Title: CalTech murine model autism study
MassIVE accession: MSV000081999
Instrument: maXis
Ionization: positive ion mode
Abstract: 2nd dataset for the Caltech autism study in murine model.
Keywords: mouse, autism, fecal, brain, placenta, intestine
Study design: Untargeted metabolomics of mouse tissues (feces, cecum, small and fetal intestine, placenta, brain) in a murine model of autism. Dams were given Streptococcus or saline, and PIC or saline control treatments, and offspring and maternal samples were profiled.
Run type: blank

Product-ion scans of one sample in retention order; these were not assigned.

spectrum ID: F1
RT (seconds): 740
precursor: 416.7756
质荷比, 相对强度
80.9488, 1.00
82.9473, 0.26
415.2306, 0.24
415.1903, 0.23
196.8595, 0.19
190.9002, 0.18
184.8814, 0.17
120.0939, 0.14
148.0806, 0.14
248.8835, 0.14
369.9760, 0.14
227.0865, 0.13
248.8580, 0.13
203.1079, 0.12
155.1086, 0.11
414.2751, 0.11
119.0877, 0.10
251.0007, 0.10
381.9197, 0.10
359.9263, 0.09
371.1688, 0.09
340.0853, 0.08
197.0763, 0.08
284.8084, 0.05

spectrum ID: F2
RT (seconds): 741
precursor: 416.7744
质荷比, 相对强度
80.9487, 1.00
190.9002, 0.37
248.8639, 0.24
415.1975, 0.21
82.9456, 0.19
208.9120, 0.18
331.0193, 0.17
162.9971, 0.16
373.9077, 0.16
132.9905, 0.14
208.8954, 0.14
119.0864, 0.14
377.7092, 0.13
367.2177, 0.13
161.9819, 0.12
123.0806, 0.12
229.0180, 0.12
247.0929, 0.12
284.8134, 0.12
346.8760, 0.12
399.2617, 0.11
211.0972, 0.11
212.0194, 0.11
357.1494, 0.11
190.8713, 0.10
180.8767, 0.10
414.2788, 0.09
184.8826, 0.09

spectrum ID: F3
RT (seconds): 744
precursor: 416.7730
质荷比, 相对强度
80.9472, 1.00
190.9061, 0.52
82.9466, 0.24
415.2282, 0.17
331.8474, 0.11
379.2191, 0.10
119.0804, 0.09
403.2754, 0.09
247.0971, 0.09
305.0788, 0.09
148.0334, 0.08
205.0463, 0.08
124.9642, 0.07
250.9110, 0.07
351.2278, 0.07
244.8419, 0.07
246.9962, 0.07
255.1342, 0.07
339.1843, 0.07
414.3402, 0.07
402.2687, 0.07
248.8539, 0.06
333.2022, 0.06
361.1235, 0.05
411.9875, 0.05
265.9006, 0.04
379.1386, 0.04

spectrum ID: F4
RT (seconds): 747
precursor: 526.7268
质荷比, 相对强度
190.9026, 1.00
80.9492, 0.25
524.8354, 0.19
188.9044, 0.17
498.8058, 0.16
524.3306, 0.16
198.8699, 0.14
310.8373, 0.14
524.3637, 0.14
195.1356, 0.13
232.9380, 0.13
252.8924, 0.12
178.9080, 0.12
286.0296, 0.12
525.1826, 0.12
168.8925, 0.11
271.9762, 0.11
283.1046, 0.11
393.2807, 0.11
262.8260, 0.10
400.0016, 0.10
401.1871, 0.10
524.9495, 0.10
146.0338, 0.10
331.2150, 0.10
280.9644, 0.09
485.1031, 0.09
245.1868, 0.09

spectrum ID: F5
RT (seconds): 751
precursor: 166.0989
质荷比, 相对强度
166.0984, 1.00
148.0896, 0.35
125.0906, 0.17
84.0482, 0.15
107.0600, 0.12
82.9477, 0.12
107.0734, 0.11
83.0585, 0.08
120.0813, 0.08
151.0132, 0.07
124.0905, 0.05
149.0777, 0.05

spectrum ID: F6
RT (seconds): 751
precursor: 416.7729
质荷比, 相对强度
80.9485, 1.00
190.9037, 0.13
82.9470, 0.11
322.9225, 0.08
296.8140, 0.07
239.0874, 0.06
258.0057, 0.06
414.2782, 0.06
90.9749, 0.05
146.9161, 0.05
328.9055, 0.05
243.9441, 0.05
284.8069, 0.05
250.0105, 0.05
327.1439, 0.05
192.0742, 0.04
135.0043, 0.04
255.1249, 0.04
415.2586, 0.04
415.2237, 0.03
236.8379, 0.03
369.0856, 0.03
392.9184, 0.03

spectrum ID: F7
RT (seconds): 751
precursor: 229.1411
质荷比, 相对强度
229.1409, 1.00
148.0888, 0.12
168.0735, 0.08
90.0539, 0.07
123.1184, 0.06
82.9477, 0.06
130.0887, 0.06
186.9828, 0.06
145.9488, 0.05
188.9577, 0.04

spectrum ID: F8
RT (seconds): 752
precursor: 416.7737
质荷比, 相对强度
80.9496, 1.00
190.9019, 0.28
135.0041, 0.24
248.8664, 0.23
82.9446, 0.23
226.9507, 0.19
415.1991, 0.19
414.2820, 0.18
383.0420, 0.17
135.0823, 0.14
231.0987, 0.14
333.8913, 0.14
196.8711, 0.13
315.1230, 0.13
368.9906, 0.13
172.1178, 0.13
265.9103, 0.12
369.9257, 0.11
415.2428, 0.11
191.9016, 0.10
256.8187, 0.10
225.1062, 0.10
196.0647, 0.09
273.1452, 0.09
162.9976, 0.08
229.9494, 0.08
397.3066, 0.08
208.9153, 0.07

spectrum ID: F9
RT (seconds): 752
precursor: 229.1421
质荷比, 相对强度
229.1407, 1.00
130.0884, 0.06
125.0964, 0.05
162.9929, 0.05
163.9685, 0.05
196.7880, 0.05
186.9771, 0.04
145.9557, 0.04
150.0935, 0.04
148.0735, 0.04

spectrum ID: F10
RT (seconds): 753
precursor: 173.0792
质荷比, 相对强度
173.0805, 1.00
151.9416, 0.25
149.9375, 0.13
145.0783, 0.11
130.0638, 0.09

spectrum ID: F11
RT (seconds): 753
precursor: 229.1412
质荷比, 相对强度
229.1431, 1.00
163.9613, 0.11
101.9719, 0.10
186.9818, 0.08
145.9624, 0.07
165.9556, 0.07
161.0163, 0.07
170.9674, 0.07
177.9571, 0.07
128.9611, 0.06
135.1204, 0.06
80.9439, 0.05
112.0775, 0.05
206.9143, 0.04
187.9837, 0.04
184.8881, 0.03
168.0732, 0.03

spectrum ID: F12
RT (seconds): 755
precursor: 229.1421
质荷比, 相对强度
229.1437, 1.00
145.9566, 0.12
211.1348, 0.08
107.0553, 0.06
161.0195, 0.05
159.9704, 0.05
190.9073, 0.05
203.1228, 0.04
187.9818, 0.04
80.9498, 0.03
173.0169, 0.03
119.9735, 0.02

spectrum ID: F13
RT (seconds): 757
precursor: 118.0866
质荷比, 相对强度
118.0877, 1.00
76.9309, 0.05

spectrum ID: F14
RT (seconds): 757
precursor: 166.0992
质荷比, 相对强度
166.0984, 1.00
124.0901, 0.29
80.9483, 0.27
148.0863, 0.23
125.0615, 0.11
163.8101, 0.11
123.0418, 0.08
120.0822, 0.07
125.0795, 0.05

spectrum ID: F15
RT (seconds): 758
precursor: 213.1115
质荷比, 相对强度
130.0864, 1.00
213.1099, 0.99
153.1628, 0.21
131.0919, 0.13
83.0618, 0.11
136.0616, 0.11
127.0465, 0.10
170.1938, 0.10
202.0309, 0.10
132.0877, 0.05

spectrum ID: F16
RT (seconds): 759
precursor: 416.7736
质荷比, 相对强度
80.9474, 1.00
415.2094, 0.33
190.8994, 0.30
82.9449, 0.21
135.0029, 0.20
114.0746, 0.15
116.0533, 0.14
119.0876, 0.13
253.1018, 0.13
250.8365, 0.13
143.0705, 0.11
248.8566, 0.11
259.2100, 0.11
242.8482, 0.11
388.7989, 0.11
278.1345, 0.11
280.0296, 0.11
357.0259, 0.11
191.0477, 0.10
211.9877, 0.10
245.8288, 0.10
253.0655, 0.10
258.8940, 0.10
246.9740, 0.10
410.0241, 0.10
138.9048, 0.09
414.4709, 0.09
208.9197, 0.08

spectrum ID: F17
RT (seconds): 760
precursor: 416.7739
质荷比, 相对强度
80.9487, 1.00
190.9036, 0.33
415.1663, 0.15
133.9685, 0.14
415.2295, 0.13
82.9445, 0.11
286.8293, 0.10
349.2333, 0.10
256.7772, 0.09
242.9240, 0.09
299.1294, 0.09
136.0486, 0.08
248.8602, 0.08
414.3477, 0.07
176.0703, 0.07
242.8549, 0.07
285.1345, 0.06
414.2827, 0.06
209.0818, 0.05
200.8669, 0.05
415.2731, 0.05
250.9689, 0.04
119.0846, 0.03

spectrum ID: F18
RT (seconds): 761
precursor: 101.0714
质荷比, 相对强度
101.0724, 1.00
100.0747, 0.15
99.9955, 0.08
100.1105, 0.07

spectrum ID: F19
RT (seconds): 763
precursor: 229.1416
质荷比, 相对强度
229.1416, 1.00
184.8838, 0.09
171.0924, 0.06
214.0925, 0.06
125.0697, 0.05
149.0753, 0.05
190.8929, 0.05
186.0317, 0.04
119.9723, 0.04
209.0068, 0.04
145.9512, 0.03
118.9589, 0.03

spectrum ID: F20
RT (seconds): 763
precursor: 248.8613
质荷比, 相对强度
124.0882, 1.00
247.1704, 0.64
80.9478, 0.43
98.8770, 0.10
165.1180, 0.08
149.0696, 0.07
125.0884, 0.07
166.1171, 0.06
125.8794, 0.04

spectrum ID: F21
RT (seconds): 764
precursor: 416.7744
质荷比, 相对强度
80.9480, 1.00
190.9019, 0.28
288.9512, 0.18
82.9454, 0.14
107.9652, 0.13
414.3261, 0.13
164.9256, 0.12
189.0193, 0.12
177.0538, 0.12
191.9088, 0.12
242.8498, 0.11
370.2294, 0.11
378.7456, 0.10
267.1166, 0.09
414.2837, 0.09
291.9615, 0.09
415.2330, 0.09
216.9177, 0.09
135.0048, 0.08
352.7935, 0.08
374.1606, 0.08
394.7544, 0.08
132.9867, 0.07
373.1885, 0.06
184.8958, 0.05
415.2044, 0.05
250.1535, 0.04

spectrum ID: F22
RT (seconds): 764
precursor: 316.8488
质荷比, 相对强度
80.9485, 1.00
82.9448, 0.27
301.1718, 0.26
148.9367, 0.22
190.9118, 0.13
201.9856, 0.13
113.1225, 0.13
178.0798, 0.13
197.0759, 0.13
198.8626, 0.13
182.1448, 0.12
196.0911, 0.12
315.1816, 0.12
303.9870, 0.10
271.8634, 0.09
315.0040, 0.09
203.1220, 0.07

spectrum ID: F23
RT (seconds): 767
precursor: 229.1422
质荷比, 相对强度
229.1432, 1.00
145.9559, 0.25
211.1300, 0.20
163.9658, 0.17
148.0943, 0.12
115.9607, 0.10
190.1512, 0.10
80.9482, 0.10
186.2009, 0.10
146.9538, 0.09
184.8805, 0.09
184.1647, 0.09
186.9745, 0.07
189.1102, 0.07
180.9178, 0.05

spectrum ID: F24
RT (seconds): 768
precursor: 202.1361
质荷比, 相对强度
202.1356, 1.00
197.9886, 0.31
120.0588, 0.22
82.9432, 0.14
156.9881, 0.14
131.0213, 0.13
165.0902, 0.12
136.0466, 0.12
177.9776, 0.11
134.0182, 0.11
133.9762, 0.10
182.2226, 0.10
133.0750, 0.08
143.9816, 0.08
157.9858, 0.06
98.0727, 0.05

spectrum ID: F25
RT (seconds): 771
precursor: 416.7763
质荷比, 相对强度
80.9495, 1.00
82.9514, 0.25
190.9052, 0.22
204.9181, 0.19
180.8742, 0.15
415.1938, 0.15
249.8669, 0.12
207.1038, 0.12
279.1237, 0.12
415.2290, 0.12
415.2742, 0.12
295.9905, 0.11
247.0314, 0.11
310.7989, 0.11
135.0055, 0.10
135.0809, 0.10
374.9977, 0.10
208.8787, 0.10
255.8553, 0.10
253.0956, 0.10
290.2101, 0.09
399.2206, 0.09
414.2887, 0.09
242.8420, 0.08
246.8666, 0.08
260.8626, 0.08
333.1549, 0.08
311.1257, 0.07

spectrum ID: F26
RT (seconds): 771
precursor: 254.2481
质荷比, 相对强度
254.2479, 1.00
184.8901, 0.15
212.2355, 0.15
123.0397, 0.11
202.0033, 0.11
211.2259, 0.10
212.1899, 0.10

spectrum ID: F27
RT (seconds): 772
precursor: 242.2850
质荷比, 相对强度
242.2862, 1.00
240.2363, 0.11
184.9932, 0.09
80.9477, 0.07
83.0846, 0.07
201.1142, 0.06
199.2256, 0.05
212.0959, 0.04
186.8835, 0.04
203.7715, 0.04

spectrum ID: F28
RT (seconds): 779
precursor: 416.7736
质荷比, 相对强度
80.9481, 1.00
415.2346, 0.21
172.1174, 0.17
368.7906, 0.14
114.0723, 0.13
352.2281, 0.13
370.9906, 0.12
299.1418, 0.12
181.0579, 0.11
414.1750, 0.10
372.8151, 0.10
374.3223, 0.10
101.0686, 0.10
90.9763, 0.09
335.1874, 0.09
166.0620, 0.09
206.8893, 0.09
202.9057, 0.09
295.0757, 0.08
149.0367, 0.08
184.8943, 0.07
180.8693, 0.07
148.0378, 0.07
190.9001, 0.07
248.8576, 0.07
285.8049, 0.07
339.1266, 0.07
293.1716, 0.05

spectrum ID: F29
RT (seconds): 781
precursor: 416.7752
质荷比, 相对强度
80.9474, 1.00
190.9032, 0.34
136.0480, 0.21
90.9774, 0.20
107.9678, 0.17
305.1804, 0.16
373.9365, 0.16
332.8857, 0.14
301.7967, 0.14
190.0247, 0.14
318.8459, 0.13
255.0095, 0.12
178.8976, 0.12
414.9892, 0.11
161.0170, 0.10
191.0246, 0.10
357.0894, 0.10
415.2402, 0.10
258.8638, 0.10
247.1325, 0.09
248.8541, 0.09
154.9751, 0.09
165.0167, 0.09
207.0996, 0.09
252.8699, 0.09
346.9456, 0.09
390.9553, 0.09
414.3411, 0.09

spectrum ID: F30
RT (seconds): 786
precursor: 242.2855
质荷比, 相对强度
242.2868, 1.00
125.0347, 0.16
106.9530, 0.05
139.0350, 0.05
184.8906, 0.04
133.9693, 0.04
177.9771, 0.04
198.2226, 0.03

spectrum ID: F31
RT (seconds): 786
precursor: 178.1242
质荷比, 相对强度
178.1266, 1.00
119.0497, 0.25
161.1116, 0.08
153.9413, 0.05
162.0770, 0.04
160.0482, 0.03

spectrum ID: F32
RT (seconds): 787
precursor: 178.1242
质荷比, 相对强度
178.1239, 1.00
119.0525, 0.21
138.1014, 0.06
137.9243, 0.05
118.9697, 0.03

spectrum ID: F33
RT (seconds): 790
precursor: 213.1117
质荷比, 相对强度
130.0881, 1.00
213.1147, 0.78
84.0810, 0.11
170.1111, 0.09
97.1032, 0.09
163.9912, 0.08
172.9655, 0.06
170.1766, 0.04

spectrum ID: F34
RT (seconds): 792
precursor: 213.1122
质荷比, 相对强度
213.1145, 1.00
130.0874, 0.90
83.0893, 0.27
107.0851, 0.19
154.0532, 0.19
170.1932, 0.18
131.0931, 0.14
172.0794, 0.14
85.0526, 0.13
131.9311, 0.13
131.0826, 0.12
132.0747, 0.12

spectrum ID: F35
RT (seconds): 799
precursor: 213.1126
质荷比, 相对强度
130.0887, 1.00
131.0878, 0.28
84.0815, 0.12
153.1665, 0.12
153.0678, 0.11
131.9277, 0.09
93.0690, 0.08
171.2008, 0.07

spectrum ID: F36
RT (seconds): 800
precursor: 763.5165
质荷比, 相对强度
101.0716, 1.00
184.0740, 0.25
763.5235, 0.12
760.5907, 0.10
102.0737, 0.07
761.5645, 0.04
760.4730, 0.03
760.5333, 0.03
539.7526, 0.03
98.0709, 0.03
759.5754, 0.03
226.9557, 0.03
699.3715, 0.03
191.0209, 0.02
594.3230, 0.02
754.2625, 0.02
125.0027, 0.02
727.4728, 0.02
241.0388, 0.02
564.6994, 0.02
176.0644, 0.02
286.9879, 0.02
324.8988, 0.02
358.8777, 0.02
576.3984, 0.02
368.9940, 0.02
602.3778, 0.02
162.9973, 0.02

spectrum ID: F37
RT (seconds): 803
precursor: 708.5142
质荷比, 相对强度
607.3929, 1.00
495.2687, 0.86
551.3285, 0.83
708.5109, 0.81
663.4559, 0.81
439.2036, 0.71
664.4600, 0.38
383.1443, 0.29
552.3309, 0.23
327.0807, 0.23
608.3918, 0.21
496.2701, 0.18
440.2045, 0.17
251.0426, 0.12
307.1176, 0.10
664.3900, 0.09
665.4608, 0.07
609.4017, 0.07
440.1443, 0.07
497.2765, 0.06
705.4491, 0.06
478.8719, 0.06
593.8474, 0.06
608.3397, 0.06
706.0022, 0.05
197.1140, 0.05
663.2902, 0.05
669.8958, 0.05

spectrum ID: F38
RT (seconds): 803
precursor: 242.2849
质荷比, 相对强度
242.2861, 1.00
184.9834, 0.14
129.0920, 0.13
142.8914, 0.13
174.1009, 0.11
182.1987, 0.11
201.1082, 0.10
200.2297, 0.10
199.2234, 0.09
180.8970, 0.06
185.0148, 0.06

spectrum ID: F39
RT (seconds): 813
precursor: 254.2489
质荷比, 相对强度
254.2484, 1.00
184.8926, 0.15
169.1045, 0.12
137.0950, 0.10
186.1142, 0.10
211.2373, 0.10
212.2399, 0.10
153.1540, 0.09
173.0871, 0.08
198.9932, 0.08
172.0997, 0.07
138.9017, 0.07
213.2367, 0.05

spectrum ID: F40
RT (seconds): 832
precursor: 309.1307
质荷比, 相对强度
309.1319, 1.00
82.9443, 0.23
269.3047, 0.16
174.9360, 0.09
162.9981, 0.08
80.9381, 0.07
123.0454, 0.07
249.2681, 0.07
242.8429, 0.07
208.1412, 0.07
90.9755, 0.07
158.9808, 0.07
307.1188, 0.07
140.9041, 0.06
138.9059, 0.06
140.8872, 0.06
133.0782, 0.04
184.9794, 0.04
190.0177, 0.04

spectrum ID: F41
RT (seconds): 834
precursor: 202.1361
质荷比, 相对强度
120.0592, 1.00
202.1348, 0.61
135.0018, 0.15
121.0564, 0.11
178.9783, 0.10
131.9761, 0.10
128.1462, 0.09
177.9837, 0.09
143.9991, 0.08
197.9908, 0.08
179.9821, 0.07

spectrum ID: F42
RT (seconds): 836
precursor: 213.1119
质荷比, 相对强度
130.0877, 1.00
213.1142, 0.70
170.1936, 0.20
198.0896, 0.15
131.0948, 0.14
179.0946, 0.14
83.0866, 0.13
195.1332, 0.13
153.1496, 0.11
154.1684, 0.09
171.0011, 0.09
172.0840, 0.08
128.1408, 0.07
195.0926, 0.05

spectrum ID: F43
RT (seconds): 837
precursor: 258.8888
质荷比, 相对强度
90.9780, 1.00
257.1215, 0.18
87.9748, 0.11
135.0027, 0.10
203.1271, 0.09
80.9488, 0.08
198.8587, 0.08
257.0925, 0.08
133.9804, 0.07
137.0596, 0.06
216.9682, 0.06
138.9032, 0.06
120.9888, 0.05
200.1191, 0.04
192.0910, 0.03

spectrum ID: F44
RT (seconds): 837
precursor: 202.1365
质荷比, 相对强度
120.0606, 1.00
202.1366, 0.63
135.0044, 0.34
82.9443, 0.17
186.1014, 0.17
179.9791, 0.16
159.9714, 0.13
103.0109, 0.12
121.0648, 0.12
150.9772, 0.09
160.0923, 0.09
142.1494, 0.09
184.9789, 0.09
122.0584, 0.08
143.0872, 0.05
177.9785, 0.05

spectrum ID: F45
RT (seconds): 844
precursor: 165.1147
质荷比, 相对强度
165.1137, 1.00
124.0883, 0.49
83.0606, 0.10
121.9731, 0.08
125.0803, 0.07
126.0869, 0.06
148.0896, 0.04
147.0707, 0.04

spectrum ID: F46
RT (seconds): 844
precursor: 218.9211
质荷比, 相对强度
82.9466, 1.00
80.9474, 0.16
90.9702, 0.12
217.1109, 0.11
178.1595, 0.09
150.1043, 0.08
177.1170, 0.08
162.0490, 0.08
138.9072, 0.05

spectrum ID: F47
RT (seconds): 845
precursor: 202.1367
质荷比, 相对强度
202.1363, 1.00
120.0568, 0.74
128.1471, 0.22
178.9794, 0.19
179.9761, 0.18
121.0639, 0.12
134.9680, 0.12
150.9777, 0.10
133.9794, 0.09
177.9800, 0.09
135.0050, 0.06

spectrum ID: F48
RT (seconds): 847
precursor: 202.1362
质荷比, 相对强度
202.1365, 1.00
120.0572, 0.25
82.9401, 0.17
135.0050, 0.17
100.0750, 0.12
112.0747, 0.11
118.0346, 0.09
149.1105, 0.08
132.9865, 0.08
131.9734, 0.07
179.9866, 0.07
149.9842, 0.06
173.0890, 0.06
147.0787, 0.05

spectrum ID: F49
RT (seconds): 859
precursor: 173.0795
质荷比, 相对强度
173.0785, 1.00
151.9475, 0.16
88.0445, 0.09
128.1051, 0.07
104.9921, 0.06
148.9692, 0.04

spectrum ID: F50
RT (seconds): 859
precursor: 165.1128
质荷比, 相对强度
165.1151, 1.00
124.0881, 0.31
83.0596, 0.22
80.9497, 0.13
106.9384, 0.10
120.0813, 0.10
96.9229, 0.08
139.0864, 0.08
82.9459, 0.05

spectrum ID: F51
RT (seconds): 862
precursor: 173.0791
质荷比, 相对强度
173.0798, 1.00
131.0849, 0.10
87.0465, 0.08
151.9353, 0.06
150.9479, 0.04
